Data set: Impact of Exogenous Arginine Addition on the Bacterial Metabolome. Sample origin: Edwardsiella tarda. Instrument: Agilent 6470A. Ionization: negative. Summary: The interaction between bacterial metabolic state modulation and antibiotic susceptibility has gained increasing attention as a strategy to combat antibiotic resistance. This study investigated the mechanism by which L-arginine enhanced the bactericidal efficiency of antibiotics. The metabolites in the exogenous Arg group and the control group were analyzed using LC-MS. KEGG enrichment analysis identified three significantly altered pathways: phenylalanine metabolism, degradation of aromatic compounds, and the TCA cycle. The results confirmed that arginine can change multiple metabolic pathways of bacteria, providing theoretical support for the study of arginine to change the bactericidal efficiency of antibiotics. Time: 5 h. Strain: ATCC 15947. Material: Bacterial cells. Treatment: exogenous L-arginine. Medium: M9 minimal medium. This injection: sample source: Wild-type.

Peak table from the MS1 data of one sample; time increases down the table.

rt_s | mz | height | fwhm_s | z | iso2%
617 | 559.2261 | 4.0e6 | 5 | 1 | -
617 | 105.8129 | 2.4e6 | 5 | - | -
617 | 173.9251 | 2.1e6 | 15 | - | -
617 | 105.8152 | 1.1e6 | 6 | - | -
617 | 424.2703 | 7.5e5 | 3 | - | -
617 | 112.9890 | 6.6e5 | 9 | - | -
617 | 115.9241 | 6.5e5 | 16 | - | -
617 | 106.0636 | 5.8e5 | 5 | - | -
617 | 568.3609 | 8.7e5 | 6 | - | -
618 | 949.4814 | 5.1e5 | 6 | - | -
618 | 881.4938 | 1.2e6 | 5 | 1 | -
618 | 859.5129 | 1.0e6 | 4 | 1 | -
618 | 979.1521 | 6.7e5 | 11 | - | -
618 | 587.1909 | 6.3e5 | 10 | - | -
619 | 550.3133 | 5.6e5 | 3 | - | -
619 | 436.0885 | 2.2e6 | 7 | - | -
619 | 313.2383 | 1.5e6 | 5 | 1 | -
619 | 494.2904 | 1.4e6 | 6 | - | -
619 | 224.8065 | 6.4e5 | 5 | - | -
619 | 657.8890 | 4.5e5 | 14 | - | -
620 | 436.2896 | 3.1e6 | 8 | - | -
620 | 109.0660 | 1.6e6 | 11 | - | -
620 | 535.1762 | 1.5e6 | 10 | - | -
620 | 242.1754 | 7.8e5 | 4 | - | -
620 | 539.1836 | 7.7e5 | 5 | - | -
620 | 116.9296 | 7.4e5 | 13 | - | -
620 | 112.9633 | 6.3e5 | 4 | - | -
620 | 267.1547 | 5.5e5 | 7 | - | -
620 | 436.2197 | 2.3e6 | 7 | - | -
620 | 367.1573 | 1.7e6 | 4 | - | -
620 | 471.1941 | 1.3e6 | 4 | - | -
620 | 396.1587 | 8.4e5 | 4 | - | -
620 | 130.9718 | 7.1e5 | 15 | - | -
621 | 961.4822 | 2.3e6 | 9 | - | -
621 | 125.8097 | 1.1e6 | 13 | - | -
621 | 403.2094 | 1.1e6 | 5 | - | -
621 | 520.2275 | 7.5e5 | 7 | - | -
621 | 109.3140 | 5.7e5 | 11 | - | -
621 | 607.1689 | 5.0e5 | 3 | - | -
621 | 397.1919 | 4.6e5 | 2 | - | -
621 | 493.2093 | 3.2e6 | 13 | - | -
621 | 843.1767 | 1.4e6 | 10 | 1 | -
621 | 130.9277 | 1.2e6 | 21 | - | -
621 | 911.1654 | 1.0e6 | 9 | 1 | -
621 | 115.9433 | 9.3e5 | 4 | - | -
621 | 436.3101 | 6.7e5 | 5 | - | -
621 | 503.4427 | 6.6e5 | 6 | - | -
621 | 725.4758 | 6.4e5 | 4 | 1 | -
621 | 793.4621 | 5.6e5 | 4 | - | -
621 | 267.3111 | 5.6e5 | 8 | - | -
621 | 373.0105 | 4.6e5 | 116 | - | -
621 | 708.2057 | 1.5e6 | 20 | 1 | -
621 | 589.1839 | 1.5e6 | 15 | 1 | -
621 | 118.9255 | 1.2e6 | 7 | - | -
621 | 433.5405 | 1.2e6 | 4 | - | -
621 | 1029.4681 | 1.2e6 | 8 | - | -
621 | 561.1978 | 1.1e6 | 17 | - | -
621 | 438.9982 | 1.1e6 | 4 | - | -
621 | 776.1932 | 9.3e5 | 9 | - | -
621 | 629.1859 | 9.0e5 | 17 | - | -
621 | 536.1770 | 7.1e5 | 4 | - | -
621 | 1097.4560 | 6.7e5 | 5 | 1 | -
621 | 125.8127 | 5.3e5 | 13 | - | -
621 | 655.1812 | 4.9e5 | 7 | - | -
621 | 259.0007 | 4.8e5 | 61 | - | -
621 | 537.1767 | 4.5e5 | 3 | - | -
622 | 495.2055 | 9.8e5 | 13 | - | -
622 | 697.1741 | 5.1e5 | 10 | - | -
622 | 593.2085 | 5.3e5 | 14 | - | -
622 | 775.1895 | 2.5e6 | 10 | - | -
622 | 167.0103 | 1.8e6 | 11 | - | -
622 | 962.4859 | 1.3e6 | 7 | 1 | -
622 | 494.2118 | 8.0e5 | 14 | - | -
622 | 565.2089 | 7.9e5 | 10 | - | -
622 | 224.8005 | 5.4e5 | 3 | - | -
622 | 581.5283 | 5.3e5 | 6 | - | -
622 | 1030.4724 | 5.1e5 | 8 | - | -
623 | 435.4319 | 4.0e6 | 3 | - | -
623 | 436.4146 | 1.5e6 | 2 | - | -
623 | 641.2199 | 8.2e5 | 15 | - | -
623 | 308.9974 | 4.9e5 | 100 | - | -
623 | 503.2736 | 6.5e5 | 11 | - | -
623 | 575.1701 | 6.1e5 | 17 | - | -
623 | 435.8408 | 5.5e5 | 3 | - | -
623 | 506.3252 | 1.5e6 | 5 | - | -
623 | 503.0300 | 6.7e5 | 4 | - | -
623 | 108.9394 | 5.3e5 | 6 | - | -
624 | 558.2834 | 1.5e6 | 13 | 1 | -
624 | 657.1726 | 5.3e5 | 9 | - | -
624 | 384.1614 | 1.4e6 | 7 | - | -
624 | 116.9516 | 4.6e5 | 16 | - | -
624 | 435.3473 | 4.6e5 | 5 | - | -
626 | 533.4540 | 2.0e6 | 4 | 1 | -
626 | 713.4753 | 1.9e6 | 5 | 1 | -
626 | 595.1695 | 1.5e6 | 6 | 1 | -
626 | 781.4620 | 1.5e6 | 5 | 1 | -
626 | 669.4311 | 6.5e5 | 3 | 1 | -
626 | 409.1676 | 5.7e5 | 5 | - | -
626 | 453.1786 | 5.2e5 | 5 | - | -
626 | 917.4378 | 4.8e5 | 5 | - | -
